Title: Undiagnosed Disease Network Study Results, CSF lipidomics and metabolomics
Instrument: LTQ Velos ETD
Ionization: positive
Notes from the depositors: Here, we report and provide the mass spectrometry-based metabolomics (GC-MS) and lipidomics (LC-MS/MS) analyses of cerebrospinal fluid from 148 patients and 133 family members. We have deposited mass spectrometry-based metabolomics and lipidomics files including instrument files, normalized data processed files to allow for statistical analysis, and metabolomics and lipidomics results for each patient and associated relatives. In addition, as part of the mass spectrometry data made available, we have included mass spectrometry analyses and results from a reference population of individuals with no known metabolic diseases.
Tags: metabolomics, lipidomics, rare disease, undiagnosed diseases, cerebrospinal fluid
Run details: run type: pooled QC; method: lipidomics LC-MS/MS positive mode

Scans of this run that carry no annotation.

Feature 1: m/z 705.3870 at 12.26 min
165.0311   4; 195.0417   70; 245.0938   3; 383.0657   2; 405.2397   100; 406.2437   6; 439.1281   56; 440.1324   3; 495.1909   34; 496.1931   2

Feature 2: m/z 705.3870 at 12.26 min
405.2014   100; 495.1383   19; 649.3372   18

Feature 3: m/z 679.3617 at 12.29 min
265.1987   8; 292.3264   15; 337.9618   5; 453.5007   4; 542.8339   5; 560.9031   14; 563.2739   7; 567.4208   4; 581.2346   4; 594.3636   7; 595.3678   8; 599.5844   5; 613.3589   3; 616.8932   3; 618.4910   18; 620.0387   11; 620.6498   10; 621.5072   17; 643.3719   10; 660.6625   7; 661.6431   21; 662.5341   100

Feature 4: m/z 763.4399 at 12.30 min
324.2852   6; 366.2276   7; 437.1902   10; 441.7558   6; 462.3528   19; 507.1926   6; 521.4643   7; 543.5947   8; 565.5590   6; 600.1970   8; 634.3085   7; 636.5684   29; 637.4520   13; 643.3170   100; 644.4202   6; 645.1436   11; 647.3456   8; 665.4148   7; 678.1898   23; 678.9747   14; 681.3792   11; 688.6310   10; 703.3911   51; 705.5485   76; 727.4430   6; 731.5267   15; 732.6137   6; 745.7846   10

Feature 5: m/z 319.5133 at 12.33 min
95.0844   12; 97.0883   4; 109.1442   14; 121.1227   5; 123.1487   11; 135.1214   9; 137.1565   9; 147.1793   3; 149.1041   8; 151.1708   7; 161.1761   4; 163.2028   6; 165.2047   3; 175.1313   3; 189.2273   5; 191.1519   4; 193.2309   3; 205.0519   8; 207.2231   6; 217.1925   3; 219.2758   6; 221.2408   8; 231.1873   3; 235.1160   5; 249.2369   5; 263.1967   8; 273.2794   3; 301.2636   100

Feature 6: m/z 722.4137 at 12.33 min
291.1945   2; 637.1144   3; 661.5379   2; 662.3765   2; 663.2631   2; 664.2590   2; 685.9416   2; 704.0296   3; 705.3623   100

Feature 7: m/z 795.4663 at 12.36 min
121.0366   3; 124.8540   4; 127.0155   14; 153.1118   4; 227.0674   19; 245.0929   11; 281.2463   10; 311.2580   43; 401.2090   24; 417.7740   3; 437.2652   100; 452.9093   4; 510.8618   4; 611.4057   94; 653.2924   5; 657.2667   3; 684.3168   5

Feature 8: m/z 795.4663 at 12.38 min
437.2654   15; 611.4116   16; 737.4082   100

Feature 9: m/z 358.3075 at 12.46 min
322.2411   1; 358.3078   100

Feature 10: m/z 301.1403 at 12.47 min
119.0851   1; 121.1009   1; 133.1012   2; 135.1166   1; 147.1168   2; 161.1322   2; 175.1478   2; 240.2319   2; 245.0799   1; 301.1426   100

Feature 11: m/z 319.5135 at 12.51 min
95.0433   15; 109.1378   11; 111.1049   4; 121.0939   5; 123.0613   14; 133.1302   3; 135.0760   6; 137.0649   9; 149.1212   5; 151.1745   7; 163.1989   4; 165.1799   7; 175.1421   4; 179.2280   4; 189.1358   4; 193.1579   4; 203.0731   3; 205.2243   4; 207.2177   5; 217.2728   3; 221.1473   7; 223.1279   2; 235.2410   6; 249.2724   7; 263.2308   6; 277.2069   2; 301.2836   100; 302.3169   4

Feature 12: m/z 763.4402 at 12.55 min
97.9192   2; 158.1703   2; 175.8125   2; 195.0415   19; 201.0578   2; 384.4658   2; 405.2391   100; 414.0173   2; 439.1272   32; 495.1905   44; 549.1546   2; 555.6744   2; 672.8779   3; 705.3945   6; 724.8336   2; 763.4362   36

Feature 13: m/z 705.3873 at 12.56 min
165.0312   5; 195.0418   71; 245.0940   3; 383.0662   2; 405.2401   100; 406.2440   7; 439.1285   56; 440.1324   3; 495.1912   35; 496.1936   3

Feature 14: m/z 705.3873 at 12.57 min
405.2594   100; 405.9198   3; 495.2068   19; 649.3533   18

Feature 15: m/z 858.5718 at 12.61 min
503.0248   14; 505.3448   20; 532.4985   20; 631.0500   17; 699.9528   17; 705.4659   22; 706.7970   22; 740.2616   16; 742.2427   27; 755.7569   14; 758.2768   12; 773.0425   100; 774.0034   37; 775.6280   15; 798.0848   36; 799.1061   26; 800.5737   56; 801.2427   25; 802.4236   43; 814.2930   23; 814.9871   26; 816.0193   14; 822.8442   16; 828.1352   20; 838.7570   17; 840.6127   30; 841.5996   25; 849.5242   16

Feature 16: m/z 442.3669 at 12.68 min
219.2403   5; 254.0988   3; 257.1268   9; 301.3044   2; 306.2791   3; 311.0202   2; 313.0380   45; 313.7285   2; 315.2925   3; 318.6998   6; 337.2127   3; 356.3172   4; 357.1356   39; 360.3629   3; 367.3586   10; 369.1777   100; 382.1200   20; 383.2125   12; 384.3448   10; 385.1096   15; 386.0379   5; 397.8378   4; 407.3666   3; 412.3057   3; 423.9596   9; 425.2691   31; 433.2194   3; 433.8292   3

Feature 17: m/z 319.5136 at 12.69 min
105.1430   3; 135.1447   6; 137.1519   8; 151.0787   9; 157.1614   3; 161.1000   3; 165.1570   5; 189.1082   6; 217.2348   3; 219.2503   7; 221.2538   4; 235.2249   4; 237.0928   3; 245.3113   3; 249.2878   9; 259.0872   4; 260.0023   5; 263.2000   16; 264.1612   4; 273.2584   4; 277.1389   6; 301.3033   100

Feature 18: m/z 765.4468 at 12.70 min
110.8762   6; 129.0627   6; 185.8396   7; 189.9569   6; 406.2453   10; 440.1326   16; 450.4529   7; 496.1988   9; 525.6586   7; 638.6069   34; 656.1674   7; 719.0128   7; 746.4031   8; 765.4380   100

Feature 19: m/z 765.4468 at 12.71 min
427.9796   3; 439.4559   2; 440.2404   10; 496.2653   20; 497.3667   5; 593.0155   2; 637.5916   5; 638.6488   77; 639.6481   44; 640.6601   2; 647.3653   2; 680.2452   20; 681.0352   2; 684.2776   2; 690.2077   2; 697.1180   4; 705.4238   21; 706.4868   69; 707.4196   100; 708.4044   5; 729.2295   7; 731.3199   3; 746.4540   7; 747.4930   8; 748.4197   4

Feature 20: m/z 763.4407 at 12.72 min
137.1224   5; 179.9360   5; 195.0413   14; 250.0638   5; 283.1192   5; 405.2397   100; 439.1272   28; 440.1330   7; 495.1909   42; 632.3008   5; 637.5959   7; 763.4356   63

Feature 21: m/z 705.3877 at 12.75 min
405.2456   100; 405.8647   3; 495.1764   18; 649.3655   18

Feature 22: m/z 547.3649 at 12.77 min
210.1531   100; 227.2010   29; 462.9130   2; 487.2671   3; 489.3327   3; 511.3564   3; 512.5397   4; 528.5330   2; 529.4537   17; 530.4963   83

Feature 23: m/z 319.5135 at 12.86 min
109.1322   11; 111.1262   11; 123.1443   11; 133.0917   4; 135.1255   4; 137.1200   10; 149.1321   8; 151.1160   12; 175.1057   3; 177.1595   3; 189.1464   4; 191.1292   4; 203.2104   3; 205.2539   7; 207.1477   6; 209.1633   4; 219.2207   8; 221.0542   10; 249.2398   6; 259.1222   6; 261.0216   4; 263.1205   6; 273.1631   4; 278.9767   3; 282.9722   4; 287.3067   3; 301.3681   100; 302.3461   3

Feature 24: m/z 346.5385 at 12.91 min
123.1320   86; 133.9914   19; 136.1544   50; 145.9956   30; 180.1902   20; 203.2026   23; 246.0927   33; 260.1765   44; 279.0714   61; 284.3127   34; 286.3094   16; 289.0752   21; 309.7796   7; 328.2467   100; 329.0530   78

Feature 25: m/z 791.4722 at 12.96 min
374.3138   21; 375.3591   22; 423.8478   14; 477.4088   22; 535.5342   18; 537.3338   54; 538.3994   90; 588.9927   13; 663.3734   23; 671.8490   16; 675.3109   12; 701.5975   18; 706.1034   84; 706.9536   55; 709.7274   25; 716.6311   13; 718.2825   13; 731.3066   55; 732.7866   27; 733.5389   100; 735.3398   18; 753.6019   13; 755.4174   25; 756.2166   21; 762.7951   25; 773.5281   69; 774.5289   59; 782.6840   42

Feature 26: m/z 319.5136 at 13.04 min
81.1018   7; 95.0814   12; 97.0686   3; 109.1194   10; 111.1375   4; 121.1517   6; 123.1087   10; 135.0994   9; 137.0773   8; 163.2107   3; 189.1424   4; 191.1992   4; 193.2300   4; 205.1739   5; 235.1671   5; 249.2453   5; 259.0539   2; 263.1978   5; 273.3153   3; 301.2991   100

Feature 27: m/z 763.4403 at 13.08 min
174.0622   2; 206.9522   2; 209.9447   2; 369.1826   8; 391.2223   5; 424.0235   2; 439.1273   37; 495.1902   68; 506.3597   2; 565.9009   2; 579.3806   100; 580.3782   4; 682.5659   2; 705.3903   11; 763.4368   20

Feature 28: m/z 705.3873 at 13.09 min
147.1168   2; 181.0260   11; 195.0418   2; 283.1093   3; 313.1198   23; 369.1825   24; 383.0656   2; 391.2243   26; 439.1283   64; 495.1909   66; 523.3185   4; 579.3810   100; 580.3859   4

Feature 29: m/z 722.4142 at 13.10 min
90.0928   15; 96.1198   15; 108.0289   19; 133.0857   100; 196.0062   17; 221.0767   20; 247.2061   68; 272.8041   17; 285.7460   16; 291.2321   88; 292.9978   16; 353.0512   18; 454.4316   17; 629.1177   18; 646.4852   19; 666.0873   18

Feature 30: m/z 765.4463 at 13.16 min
139.8434   8; 142.9865   7; 496.5826   9; 553.2026   9; 581.3876   16; 765.4383   100
